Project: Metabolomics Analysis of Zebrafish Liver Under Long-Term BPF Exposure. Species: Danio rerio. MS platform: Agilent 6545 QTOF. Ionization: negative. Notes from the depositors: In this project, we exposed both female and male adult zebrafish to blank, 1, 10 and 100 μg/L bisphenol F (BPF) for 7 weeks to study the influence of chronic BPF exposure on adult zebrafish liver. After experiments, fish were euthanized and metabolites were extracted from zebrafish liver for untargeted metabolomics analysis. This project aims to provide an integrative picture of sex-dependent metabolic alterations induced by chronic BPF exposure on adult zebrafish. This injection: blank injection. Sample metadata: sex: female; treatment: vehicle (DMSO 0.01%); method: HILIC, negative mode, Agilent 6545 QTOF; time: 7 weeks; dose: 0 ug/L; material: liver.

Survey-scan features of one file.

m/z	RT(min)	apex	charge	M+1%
281.0	16.94	2.9e2	-	-
415.0	17.02	2.2e2	-	-
265.0	17.09	2.8e2	-	-
103.0	17.16	2.9e2	-	-
325.0	17.21	3.2e2	-	-
984.0	17.22	3.5e2	-	-
281.0	17.26	2.6e2	-	-
183.0	17.36	3.1e2	-	-
491.0	17.46	2.5e2	-	-
325.0	17.54	2.4e2	-	-
196.0	17.56	3.0e2	-	-
445.0	17.66	4.3e2	-	-
281.0	17.69	2.8e2	-	-
85.0	17.76	2.6e2	-	-
246.0	17.76	2.5e2	-	-
265.0	17.81	2.9e2	-	-
196.0	17.84	2.7e2	-	-
95.0	17.98	2.6e2	-	-
281.0	18.01	2.8e2	-	-
265.0	18.14	3.2e2	-	-
246.0	18.14	2.6e2	-	-
183.0	18.14	2.5e2	-	-
325.0	18.26	2.4e2	-	-
95.0	18.34	2.6e2	-	-
196.0	18.38	3.5e2	-	-
85.0	18.46	3.2e2	-	-
281.0	18.48	2.8e2	-	-
491.0	18.66	2.9e2	-	-
85.0	18.71	3.5e2	-	-
325.0	18.74	2.7e2	-	-
491.0	18.96	2.7e2	-	-
246.0	18.99	3.0e2	-	-
85.0	19.01	3.1e2	-	-
196.0	19.09	2.7e2	-	-
325.0	19.09	2.6e2	-	-
246.0	19.13	2.6e2	-	-
265.0	19.16	2.3e2	-	-
984.0	19.23	3.5e2	-	-
196.0	19.31	3.1e2	-	-
281.0	19.33	3.0e2	-	-
85.0	19.36	3.1e2	-	-
246.0	19.51	2.5e2	-	-
249.0	19.59	3.8e2	-	-
95.0	19.61	3.0e2	-	-
491.0	19.69	2.5e2	-	-
196.0	19.74	3.4e2	-	-
984.0	19.76	3.4e2	-	-
95.0	19.78	3.0e2	-	-
103.0	19.83	2.9e2	-	-
491.0	19.83	2.9e2	-	-
85.0	19.84	3.0e2	-	-
491.0	20.09	2.7e2	-	-
281.0	20.24	3.2e2	-	-
85.0	20.33	3.0e2	-	-
196.0	20.41	3.2e2	-	-
265.0	20.44	3.1e2	-	-
95.0	20.44	2.7e2	-	-
491.0	20.54	2.8e2	-	-
281.0	20.58	2.7e2	-	-
103.0	20.66	3.2e2	-	-
95.0	20.88	3.0e2	-	-
85.0	20.88	2.5e2	-	-
246.0	20.90	2.6e2	-	-
281.0	20.93	2.8e2	-	-
103.0	20.96	2.8e2	-	-
103.0	21.23	2.5e2	-	-
85.0	21.26	2.8e2	-	-
249.0	21.31	3.8e2	-	-
196.0	21.31	2.9e2	-	-
85.0	21.45	3.1e2	-	-
95.0	21.68	2.8e2	-	-
984.0	21.85	3.6e2	-	-
99.0	21.90	3.8e2	-	-
246.0	21.98	3.0e2	-	-
249.0	22.01	3.2e2	-	-
325.0	22.40	2.8e2	-	-
103.0	22.48	2.9e2	-	-
85.0	22.50	3.3e2	-	-
196.0	22.65	2.8e2	-	-
95.0	22.68	2.7e2	-	-
491.0	22.85	2.5e2	-	-
246.0	22.88	2.8e2	-	-
85.0	23.01	3.1e2	-	-
445.0	23.05	3.4e2	-	-
103.0	23.18	3.2e2	-	-
957.0	23.18	2.2e2	-	-
967.0	23.31	3.3e2	-	-
196.0	23.58	2.5e2	-	-
85.0	23.60	2.8e2	-	-
